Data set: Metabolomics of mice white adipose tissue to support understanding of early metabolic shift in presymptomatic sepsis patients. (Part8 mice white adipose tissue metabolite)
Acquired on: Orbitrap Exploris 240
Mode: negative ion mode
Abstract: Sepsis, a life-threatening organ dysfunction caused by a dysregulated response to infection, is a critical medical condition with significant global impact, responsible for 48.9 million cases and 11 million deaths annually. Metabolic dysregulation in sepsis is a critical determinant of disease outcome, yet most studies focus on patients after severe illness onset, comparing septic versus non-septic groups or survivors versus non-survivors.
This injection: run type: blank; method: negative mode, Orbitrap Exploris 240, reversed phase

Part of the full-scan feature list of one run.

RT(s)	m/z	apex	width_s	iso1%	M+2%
708	290.890	3.4e4	9	-	-
708	657.717	3.0e4	4	-	-
708	123.911	2.8e4	7	-	-
709	186.934	3.5e4	48	-	-
709	147.942	3.2e4	22	-	-
709	342.854	4.7e4	62	-	-
709	532.810	3.0e4	7	-	-
709	174.961	2.9e4	5	-	-
709	437.814	2.8e4	6	-	-
710	147.939	3.3e4	33	-	-
710	517.779	3.0e4	5	-	-
710	306.924	3.0e4	4	-	-
710	728.811	2.9e4	6	-	-
711	102.934	7.7e4	11	-	-
711	175.962	4.5e4	7	-	-
711	271.874	4.4e4	40	-	-
711	464.163	4.1e4	20	-	-
711	223.951	3.9e4	61	-	-
711	582.881	3.5e4	14	-	-
711	494.816	3.4e4	7	-	-
711	522.776	3.4e4	5	-	-
711	748.725	4.2e4	5	-	-
711	208.977	3.8e4	26	-	-
711	141.936	3.6e4	19	-	-
711	394.818	3.4e4	15	-	-
711	606.788	3.1e4	5	-	-
711	319.890	2.9e4	7	-	-
711	766.695	2.8e4	7	-	-
712	155.897	4.7e4	144	-	-
712	292.883	4.0e4	9	-	-
712	624.707	3.9e4	7	-	-
712	324.908	3.2e4	19	-	-
713	131.944	4.5e4	20	-	-
713	324.846	2.4e4	11	-	-
713	346.864	4.1e4	75	-	-
713	327.906	3.6e4	11	-	-
713	340.203	3.6e4	15	-	-
713	335.881	2.9e4	10	-	-
713	204.897	2.7e4	7	-	-
713	597.790	2.7e4	5	-	-
713	75.009	2.7e4	11	-	-
714	246.908	3.3e4	5	-	-
714	89.941	3.2e4	11	-	-
714	191.946	3.1e4	13	-	-
715	216.870	3.8e4	26	-	-
715	330.827	2.9e4	7	-	-
715	309.174	2.6e4	5	-	-
715	488.778	2.4e4	8	-	-
715	417.849	3.8e4	8	-	-
715	302.874	3.6e4	18	-	-
715	157.863	3.4e4	16	-	-
715	344.864	3.4e4	10	-	-
715	228.897	3.2e4	19	-	-
716	384.874	3.6e4	20	-	-
716	538.801	3.4e4	17	-	-
716	114.949	2.6e4	7	-	-
717	83.931	5.1e4	51	-	-
717	259.872	4.9e4	5	-	-
717	241.914	4.1e4	20	-	-
717	146.884	3.8e4	40	-	-
717	557.871	3.7e4	18	-	-
717	119.033	3.5e4	14	-	-
717	100.953	3.5e4	11	-	-
717	238.858	3.1e4	8	-	-
717	495.791	3.0e4	7	-	-
717	673.705	2.7e4	5	-	-
717	221.842	2.7e4	5	-	-
718	690.750	3.5e4	15	-	-
718	402.851	3.2e4	24	-	-
719	766.695	3.0e4	7	-	-
719	452.923	2.9e4	3	-	-
719	462.878	6.5e4	10	-	-
719	297.925	4.6e4	195	-	-
719	236.879	3.4e4	12	-	-
719	343.893	3.1e4	9	-	-
720	756.740	2.7e4	6	-	-
721	517.779	4.1e4	5	-	-
721	535.807	3.7e4	26	-	-
721	617.768	3.4e4	21	-	-
721	641.777	3.2e4	17	-	-
721	437.814	2.9e4	10	-	-
721	367.877	2.7e4	7	-	-
722	793.691	4.4e4	24	-	-
722	159.887	4.3e4	118	-	-
722	256.921	3.4e4	8	-	-
722	262.888	3.3e4	17	-	-
722	561.866	2.8e4	5	-	-
722	680.737	2.5e4	6	-	-
723	102.934	8.3e4	7	-	-
723	104.929	4.7e4	90	-	-
723	356.130	4.3e4	4	-	-
723	365.884	4.0e4	18	-	-
723	860.679	3.3e4	5	-	-
723	679.705	3.2e4	9	-	-
723	454.135	3.1e4	3	-	-
723	190.924	3.0e4	7	-	-
723	167.924	2.9e4	6	-	-
723	134.988	2.8e4	5	-	-
723	418.846	2.7e4	7	-	-
723	403.850	2.7e4	7	-	-
